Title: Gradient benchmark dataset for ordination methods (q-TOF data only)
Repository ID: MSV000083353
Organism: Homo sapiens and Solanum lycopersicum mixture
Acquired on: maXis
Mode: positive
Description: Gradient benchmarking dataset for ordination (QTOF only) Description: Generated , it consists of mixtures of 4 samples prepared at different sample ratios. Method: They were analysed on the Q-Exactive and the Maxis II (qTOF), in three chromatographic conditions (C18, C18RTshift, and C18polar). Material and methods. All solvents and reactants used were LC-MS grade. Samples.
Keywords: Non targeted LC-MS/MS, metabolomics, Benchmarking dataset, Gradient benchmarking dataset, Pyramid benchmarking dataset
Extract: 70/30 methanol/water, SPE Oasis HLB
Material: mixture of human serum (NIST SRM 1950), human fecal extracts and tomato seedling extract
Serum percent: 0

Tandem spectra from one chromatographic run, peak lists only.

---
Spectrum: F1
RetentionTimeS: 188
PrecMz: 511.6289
MZ: [89.061,133.086,138.032,144.079,147.040,152.061,160.046,166.092,174.075,177.112,188.102,196.086,207.054,210.115,221.140,232.131,233.072,251.081,277.094,283.174,481.261]
relInt: [246,1000,217,223,209,366,242,288,218,725,250,443,356,193,287,197,256,448,331,206,224]

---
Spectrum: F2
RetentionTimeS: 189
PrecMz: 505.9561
MZ: [89.062,133.086,144.079,166.091,174.076,177.112,178.116,188.103,196.085,199.095,207.054,221.140,243.119,267.098,277.099,283.177,287.148,305.152,393.220,437.237,463.259,481.266]
relInt: [205,1000,163,142,112,719,149,111,165,114,153,240,84,97,152,100,120,89,103,94,104,149]

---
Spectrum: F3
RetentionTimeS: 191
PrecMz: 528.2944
MZ: [89.061,133.085,134.090,138.032,144.078,166.091,177.111,182.059,188.106,207.055,221.143,233.070,251.082,262.126,277.097,391.192,525.286,525.954,526.288,526.619,528.293]
relInt: [97,377,73,83,145,156,328,88,85,161,80,111,161,74,199,72,72,410,395,236,1000]

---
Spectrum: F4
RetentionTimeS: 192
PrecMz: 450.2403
MZ: [250.109,251.117,255.208,265.137,273.220,310.132,325.154,326.158,429.320,430.332,431.337,432.341]
relInt: [34,34,41,41,40,68,1000,208,51,376,176,37]

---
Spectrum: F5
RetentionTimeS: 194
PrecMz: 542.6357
MZ: [89.055,133.087,138.031,144.076,166.090,177.113,188.104,196.086,207.055,210.116,221.138,233.071,251.082,277.098,298.166,375.200,540.629,540.962,542.633]
relInt: [50,237,45,114,139,276,74,44,54,59,81,70,106,87,48,52,372,315,1000]

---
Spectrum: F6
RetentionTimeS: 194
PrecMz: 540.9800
MZ: [89.060,133.087,134.088,138.035,144.078,166.089,174.074,177.111,188.102,189.045,207.052,218.099,221.136,233.071,240.113,251.079,277.095,321.124,331.166,365.150,419.226,525.289]
relInt: [359,980,211,196,830,381,178,1000,471,197,183,161,230,174,153,299,264,175,153,164,196,204]

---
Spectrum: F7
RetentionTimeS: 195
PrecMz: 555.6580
MZ: [89.062,133.086,138.035,144.077,160.043,166.091,177.111,182.060,188.105,196.087,210.113,221.140,232.129,233.071,277.098,283.178]
relInt: [243,1000,132,390,151,477,761,135,289,216,224,282,206,138,236,165]

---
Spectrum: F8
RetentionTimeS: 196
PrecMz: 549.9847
MZ: [89.061,133.086,134.090,144.077,166.092,174.071,177.113,178.115,188.103,199.096,210.116,221.137,272.152,283.177,298.166,309.192,393.211,435.216,437.237,481.262,525.286,547.320]
relInt: [318,1000,109,272,169,84,839,97,160,91,92,236,93,128,166,84,83,91,147,93,99,120]

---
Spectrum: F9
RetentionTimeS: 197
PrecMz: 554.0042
MZ: [89.061,131.070,133.086,155.100,174.071,177.114,178.118,188.102,199.097,210.118,221.141,233.068,251.080,277.095,283.173,331.177,375.201,393.214,437.240,479.253,481.269,525.284]
relInt: [254,117,784,98,111,1000,110,124,118,130,357,115,131,113,118,172,130,129,106,105,133,192]

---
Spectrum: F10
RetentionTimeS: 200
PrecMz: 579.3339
MZ: [89.061,133.086,144.077,152.060,166.091,174.073,175.097,177.112,188.103,210.115,221.139,222.143,243.122,277.096,283.174,419.220,437.237,463.252,479.250,481.261,567.304,569.315]
relInt: [197,1000,255,134,221,104,133,729,250,117,237,106,122,81,150,97,106,81,85,115,85,155]

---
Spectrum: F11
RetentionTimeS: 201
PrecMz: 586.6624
MZ: [89.059,133.086,144.078,160.046,166.089,177.113,188.106,210.115,221.139,233.072,251.081,277.094,283.169,331.172,375.202,455.984,523.277,525.286,558.018,584.656,584.988,586.659]
relInt: [139,581,298,66,131,393,225,81,203,72,65,106,73,123,76,68,66,107,219,170,244,1000]

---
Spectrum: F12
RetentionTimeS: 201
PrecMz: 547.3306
MZ: [126.091,180.101,255.148,271.145,272.152,273.156,297.160,298.168,299.171,300.174,422.245,423.248,424.253,547.328]
relInt: [37,42,31,96,296,74,338,1000,221,31,491,192,45,289]

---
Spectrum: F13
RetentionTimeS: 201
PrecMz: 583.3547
MZ: [80.055,89.060,102.070,117.094,133.086,144.079,161.071,166.091,175.095,177.113,221.138,251.079,283.174,287.148,349.185,375.197,437.241,479.245,525.292,558.019,569.317,581.362]
relInt: [125,324,193,89,1000,163,76,118,106,818,306,83,105,131,101,103,133,91,111,195,102,106]

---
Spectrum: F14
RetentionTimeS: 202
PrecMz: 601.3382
MZ: [89.061,133.086,134.090,144.078,166.091,174.072,175.097,177.113,188.103,196.085,210.116,221.141,232.127,233.068,240.115,254.142,283.177,303.149,375.201,599.331,599.664,601.336]
relInt: [85,374,63,247,144,66,46,423,175,55,133,131,66,58,64,76,56,45,47,141,196,1000]

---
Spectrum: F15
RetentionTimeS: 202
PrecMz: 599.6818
MZ: [89.062,131.069,133.086,134.088,144.077,166.091,177.112,178.119,188.104,199.096,210.118,221.138,232.130,277.100,283.173,375.190,391.190,437.232,454.240,463.257,569.318]
relInt: [204,142,1000,120,529,382,898,168,356,129,247,363,259,127,157,130,254,146,124,123,215]

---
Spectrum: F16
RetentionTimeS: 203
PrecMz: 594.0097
MZ: [87.045,89.061,131.072,133.086,144.080,166.090,175.098,177.112,178.114,210.112,221.137,277.101,283.177,299.174,300.182,301.189,345.180,391.198,393.213,470.265,471.279,569.327]
relInt: [108,282,100,1000,148,108,105,607,112,111,238,92,142,226,148,128,291,110,96,446,131,118]

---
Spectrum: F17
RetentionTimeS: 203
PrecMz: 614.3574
MZ: [133.086,144.078,166.090,177.112,178.116,180.102,188.104,210.117,217.053,221.137,239.153,251.085,254.140,375.198,481.267,611.321]
relInt: [974,635,509,1000,135,194,405,163,133,424,122,116,169,175,121,140]

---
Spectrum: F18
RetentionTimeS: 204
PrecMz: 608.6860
MZ: [89.060,133.086,144.078,166.089,177.112,178.114,180.101,188.104,196.088,199.094,221.138,239.153,265.165,283.174,287.148,309.189,349.184,375.196,437.234,463.253,481.258,551.302]
relInt: [277,1000,123,212,841,100,135,245,92,90,385,111,130,165,98,92,125,93,87,76,85,92]

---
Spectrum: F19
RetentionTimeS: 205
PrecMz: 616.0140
MZ: [89.062,133.085,144.075,146.095,166.090,177.114,178.119,180.104,199.094,221.140,265.168,287.147,305.155,309.189,391.189,393.205,437.235,481.267,569.310,613.342,614.366,616.010]
relInt: [234,1000,90,136,248,439,134,180,95,336,106,83,150,112,112,120,110,159,152,138,105,176]

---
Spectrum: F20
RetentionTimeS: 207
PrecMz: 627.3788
MZ: [89.061,117.091,133.087,144.077,177.112,178.114,180.105,221.139,291.162,327.134,331.170,365.123,375.199,377.174,395.973,400.155,480.007,525.282,542.017,560.024,624.034,625.039]
relInt: [58,64,264,134,176,67,61,128,74,57,57,63,68,65,67,103,59,59,123,65,1000,209]

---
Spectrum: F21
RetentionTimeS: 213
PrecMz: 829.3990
MZ: [113.067,119.074,120.080,129.099,146.065,243.137,250.155,251.132,251.155,293.125,310.188,329.134,338.189,339.186,356.194,443.207,474.213,529.255,547.236,714.242,812.372,829.388]
relInt: [48,52,89,88,88,49,1000,73,171,84,70,59,149,61,109,52,85,56,51,52,55,192]

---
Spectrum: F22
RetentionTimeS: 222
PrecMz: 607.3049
MZ: [166.084,180.095,202.083,300.179,315.054,315.173,321.155,322.163,323.169,402.257,425.273,446.241,447.248,448.259,449.259,462.196,480.129,481.129,482.136,527.343,571.324,572.330]
relInt: [125,56,147,63,230,66,293,233,308,113,51,421,354,454,136,71,454,135,71,69,1000,377]

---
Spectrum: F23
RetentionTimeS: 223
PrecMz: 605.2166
MZ: [148.077,166.088,180.105,299.143,315.049,316.043,321.151,322.149,322.173,323.179,403.263,446.244,447.238,448.257,462.201,463.204,480.129,480.211,481.132,482.133,571.328,572.324]
relInt: [72,202,78,43,264,54,89,70,70,56,43,164,132,122,55,54,1000,113,217,62,281,79]

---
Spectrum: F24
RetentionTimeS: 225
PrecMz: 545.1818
MZ: [133.068,181.048,185.141,209.078,245.043,257.045,269.044,272.143,274.139,299.175,300.184,301.184,377.098,389.101,390.105,424.263,425.267,509.163,510.165,527.173,543.319,545.181]
relInt: [70,38,42,43,46,118,127,39,47,594,1000,40,88,308,58,105,115,474,122,111,72,198]

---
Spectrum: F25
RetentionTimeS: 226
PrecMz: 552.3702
MZ: [299.176,300.183,301.190,302.194,426.275,427.279,428.282,552.362]
relInt: [104,206,645,119,1000,338,47,216]

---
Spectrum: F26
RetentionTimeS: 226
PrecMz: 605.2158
MZ: [149.076,166.084,167.081,168.098,180.102,271.098,291.167,299.139,301.162,315.054,420.107,446.207,448.260,464.224,465.225,466.239,480.019,480.129,481.132,499.190,573.349,587.288]
relInt: [63,91,59,65,221,76,67,65,99,341,64,65,97,93,118,64,59,1000,330,61,62,65]

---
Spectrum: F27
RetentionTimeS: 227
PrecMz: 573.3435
MZ: [148.074,189.057,208.101,225.055,243.068,269.167,299.139,323.172,324.180,326.140,352.154,354.136,361.090,361.111,404.266,405.272,426.267,448.256,449.257,462.200,490.185,573.345]
relInt: [176,157,223,169,104,102,108,714,169,142,156,135,149,161,278,106,102,1000,282,108,177,583]

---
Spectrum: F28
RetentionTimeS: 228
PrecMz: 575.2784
MZ: [84.081,128.069,189.055,192.105,208.096,223.080,225.054,243.070,251.071,323.172,324.170,354.134,361.110,389.104,404.267,422.248,448.255,449.263,474.181,490.187,491.190,573.351]
relInt: [154,164,255,146,401,152,387,167,253,576,169,287,439,253,201,155,1000,301,243,468,170,270]

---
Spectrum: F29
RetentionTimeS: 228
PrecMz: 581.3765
MZ: [168.098,257.165,278.191,285.157,299.138,299.173,300.184,301.105,301.189,394.207,395.217,406.262,422.244,423.251,424.259,425.263,430.325,547.335,548.326,549.343,550.354,579.364]
relInt: [63,64,58,132,56,265,512,58,127,97,79,53,522,353,1000,433,53,98,87,538,89,70]

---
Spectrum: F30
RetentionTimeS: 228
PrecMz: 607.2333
MZ: [168.102,180.101,293.187,299.139,301.153,315.050,316.054,317.056,448.257,464.217,465.222,480.125,589.300]
relInt: [107,38,64,35,36,1000,194,32,40,102,75,40,40]

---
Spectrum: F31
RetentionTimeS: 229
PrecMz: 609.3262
MZ: [168.101,180.101,293.187,299.139,301.158,315.050,316.053,317.062,348.209,421.241,464.216,465.223,466.228,573.341,589.305]
relInt: [176,111,63,46,32,1000,215,35,44,41,109,115,42,38,35]

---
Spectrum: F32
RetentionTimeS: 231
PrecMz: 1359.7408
MZ: [187.148,189.163,191.145,191.181,201.164,203.179,235.133,391.300,409.311,419.296,435.290,437.305,438.310,439.321,453.299,455.316,456.322,465.300,471.311,481.295,483.313,499.310]
relInt: [312,137,161,122,317,298,387,386,205,164,254,1000,374,150,437,641,246,119,141,330,179,123]

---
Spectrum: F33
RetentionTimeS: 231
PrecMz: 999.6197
MZ: [119.088,173.131,175.146,187.147,189.162,191.149,191.181,201.161,203.182,235.133,391.297,392.305,409.311,419.298,435.289,437.305,438.307,451.282,453.303,455.315,465.299,481.292]
relInt: [159,272,248,270,192,256,309,436,262,493,469,158,256,240,324,1000,237,170,316,565,160,377]

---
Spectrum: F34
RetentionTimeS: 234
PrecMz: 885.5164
MZ: [116.070,137.065,155.070,159.069,161.059,166.088,168.105,199.140,211.065,242.169,271.128,288.117,343.164,375.086,458.082,468.241,593.330,613.216,760.416,761.433,883.517,885.509]
relInt: [61,62,101,54,76,64,66,58,75,58,55,64,193,59,58,143,97,59,247,182,59,1000]

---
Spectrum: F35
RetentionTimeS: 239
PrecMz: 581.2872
MZ: [133.065,136.114,139.040,151.040,168.102,180.102,255.149,271.098,272.100,289.105,290.110,293.184,315.167,329.187,330.187,422.243,423.246,424.258,455.278,547.339,548.330,579.258]
relInt: [169,117,120,644,231,175,200,1000,161,410,99,87,93,406,97,706,178,139,231,160,91,146]

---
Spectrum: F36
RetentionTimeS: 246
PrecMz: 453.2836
MZ: [95.049,95.074,130.069,145.100,173.134,175.150,187.151,193.082,198.113,199.150,213.173,225.162,227.077,228.080,307.233,351.247,375.253,393.260,397.315,435.272,451.268,453.282]
relInt: [101,77,100,77,153,76,113,76,76,81,83,96,73,75,91,198,203,120,77,85,79,1000]

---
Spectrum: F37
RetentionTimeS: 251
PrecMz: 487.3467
MZ: [121.068,135.081,147.079,161.096,161.134,165.091,173.133,213.163,253.198,255.212,271.205,272.210,273.220,381.279,382.277,392.302,410.306,411.309,428.315,429.319,430.327,470.326]
relInt: [52,37,40,40,126,73,41,36,77,99,626,139,134,391,89,41,475,120,1000,262,47,198]

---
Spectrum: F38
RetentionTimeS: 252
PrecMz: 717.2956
MZ: [130.941,141.055,166.088,180.101,182.039,219.119,271.133,286.136,295.144,369.141,381.266,393.142,409.232,532.777,563.264,565.258,580.273,581.269,589.237,591.315,638.296,717.295]
relInt: [49,53,83,87,56,46,46,50,54,57,60,46,49,48,51,47,174,96,45,62,55,1000]

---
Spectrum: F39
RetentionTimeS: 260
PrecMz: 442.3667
MZ: [107.088,123.052,135.079,157.107,166.084,176.069,189.127,205.082,212.124,229.086,243.048,257.133,269.084,286.138,287.178,287.232,315.169,335.184,376.147,385.049,423.183,442.369]
relInt: [47,40,58,40,44,47,73,45,40,40,40,54,43,40,47,40,107,114,45,40,42,1000]

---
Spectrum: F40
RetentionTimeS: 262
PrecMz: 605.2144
MZ: [315.049,316.052,406.090,479.120,480.129,481.132,482.134,605.207]
relInt: [181,35,56,61,1000,314,61,71]

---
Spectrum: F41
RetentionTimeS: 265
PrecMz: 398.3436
MZ: [98.097,398.342]
relInt: [7,1000]

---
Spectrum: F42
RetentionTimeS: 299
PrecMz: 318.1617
MZ: [91.057,110.094,120.084,121.089,126.094,138.092,154.958,159.118,180.102,181.105,185.129,206.049,210.047,222.042,224.061,225.059,228.056,238.261,240.055,242.070,243.074,257.112]
relInt: [80,47,56,121,39,75,34,37,1000,177,39,190,51,57,287,36,46,39,208,641,97,36]

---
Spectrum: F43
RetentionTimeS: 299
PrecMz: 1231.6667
MZ: [155.070,349.141,367.155,456.216,457.219,510.226,511.230,633.288,635.311,636.313,637.315,1231.661]
relInt: [73,67,88,133,49,478,162,32,1000,344,83,455]

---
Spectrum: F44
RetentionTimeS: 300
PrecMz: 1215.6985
MZ: [155.070,202.084,315.168,316.170,327.167,328.173,619.345,620.349,621.348,637.344]
relInt: [33,104,496,85,198,40,1000,404,66,55]

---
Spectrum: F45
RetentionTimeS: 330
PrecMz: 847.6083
MZ: [137.056,355.267,373.287,410.171,413.267,414.267,415.277,455.320,457.329,458.331,459.342]
relInt: [47,38,34,43,1000,240,37,46,351,182,53]

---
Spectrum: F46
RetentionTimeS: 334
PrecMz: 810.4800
MZ: [123.117,136.117,147.119,149.132,178.089,179.069,196.096,201.164,203.179,205.191,215.179,247.168,261.181,285.244,354.119,355.122,356.222,371.263,372.132,373.134,439.365,810.471]
relInt: [42,47,44,44,99,37,439,73,56,59,38,76,48,180,1000,221,48,42,219,87,74,558]

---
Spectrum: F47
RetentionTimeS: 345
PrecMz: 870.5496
MZ: [216.064,254.246,285.242,286.244,365.206,405.202,408.248,409.253,426.260,427.265,445.295,448.237]
relInt: [50,69,1000,177,95,45,165,44,466,104,33,41]

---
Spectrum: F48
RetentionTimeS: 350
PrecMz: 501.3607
MZ: [109.105,165.071,184.078,187.041,206.155,229.162,239.179,246.134,255.150,265.140,309.321,337.271,338.272,378.254,379.263,409.177,410.180,425.266,483.312,485.355,499.332,501.355]
relInt: [70,51,49,109,48,71,53,61,161,65,53,190,76,141,56,116,47,47,50,58,154,1000]

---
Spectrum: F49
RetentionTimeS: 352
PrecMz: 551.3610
MZ: [124.075,136.112,137.114,180.102,181.105,252.159,259.180,260.185,300.182,301.193,305.183,426.274,427.274]
relInt: [39,530,63,1000,137,57,347,87,41,76,36,111,34]

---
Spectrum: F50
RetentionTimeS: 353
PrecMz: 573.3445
MZ: [123.045,146.060,148.075,149.078,155.062,202.085,203.090,269.170,281.167,315.168,316.179,323.170,327.170,328.174]
relInt: [37,154,146,32,31,1000,134,42,150,729,117,50,272,54]

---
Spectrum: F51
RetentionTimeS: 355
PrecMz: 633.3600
MZ: [85.027,122.028,129.070,130.088,131.086,139.077,144.104,145.106,147.116,159.114,163.149,164.041,180.097,183.062,195.117,213.167,217.126,243.142,274.113,315.107,327.247,633.359]
relInt: [137,107,77,170,94,69,161,91,80,80,121,161,76,82,70,70,82,69,134,74,85,1000]

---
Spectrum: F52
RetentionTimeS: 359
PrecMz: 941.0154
MZ: [129.102,187.108,188.111,209.092,242.186,298.139,316.149,499.289,720.357]
relInt: [118,1000,102,75,36,88,53,39,41]

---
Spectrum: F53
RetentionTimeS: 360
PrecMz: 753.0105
MZ: [86.098,102.057,110.101,129.105,136.077,143.119,187.072,187.107,203.175,209.088,215.145,216.141,242.176,244.091,288.291,315.167,329.150,331.082,335.200,601.289,607.259,741.385]
relInt: [65,105,69,126,85,75,85,1000,64,74,75,95,78,69,133,85,67,66,75,69,65,67]

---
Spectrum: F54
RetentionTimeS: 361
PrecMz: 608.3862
MZ: [95.058,100.089,129.099,157.097,171.074,171.124,180.098,182.089,199.119,215.114,242.165,268.143,273.143,274.144,286.151,287.156,301.158,335.125,336.119,337.125,480.140,606.447]
relInt: [38,52,30,131,33,266,30,100,232,35,38,42,447,75,1000,148,32,529,57,73,40,72]

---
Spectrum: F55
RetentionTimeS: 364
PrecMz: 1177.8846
MZ: [339.268,357.279,358.282,359.285,375.289,376.293,785.592,786.594]
relInt: [61,1000,250,30,175,45,118,58]

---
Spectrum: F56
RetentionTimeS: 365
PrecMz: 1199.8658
MZ: [415.282,416.285,417.290,433.292,807.573,808.575]
relInt: [1000,255,38,65,118,56]

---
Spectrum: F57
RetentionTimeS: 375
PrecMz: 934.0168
MZ: [129.102,143.117,171.112,181.101,187.108,188.112,209.092,242.187,290.079,298.139,316.147,387.135,428.251,499.286,500.218,612.368,613.305,684.339]
relInt: [157,40,66,53,1000,78,91,79,70,97,67,110,35,97,133,40,46,51]

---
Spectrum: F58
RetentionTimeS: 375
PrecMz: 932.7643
MZ: [102.054,129.103,181.096,187.107,188.113,209.092,242.186,298.140,300.155,316.150,317.150,387.130,499.293,500.217,613.303,683.404]
relInt: [38,103,36,1000,74,114,31,87,55,77,35,41,84,72,64,33]

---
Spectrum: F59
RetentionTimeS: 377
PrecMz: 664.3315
MZ: [215.102,267.171,285.183,286.193,303.200,304.195,307.165,331.192,332.193,333.195,334.141,335.145,335.219,337.072,337.113,337.185,337.237,338.236,353.173,354.171]
relInt: [33,62,270,81,40,38,44,186,67,57,1000,194,141,56,40,36,189,31,172,31]

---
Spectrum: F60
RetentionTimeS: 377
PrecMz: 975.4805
MZ: [149.133,187.107,209.088,244.096,298.143,307.171,331.195,334.141,335.145,336.151,353.174,354.176,457.195,489.278,505.273,571.260,643.920,644.012,645.022,646.024]
relInt: [33,137,44,39,43,42,36,1000,302,41,249,75,37,38,38,34,35,448,76,35]
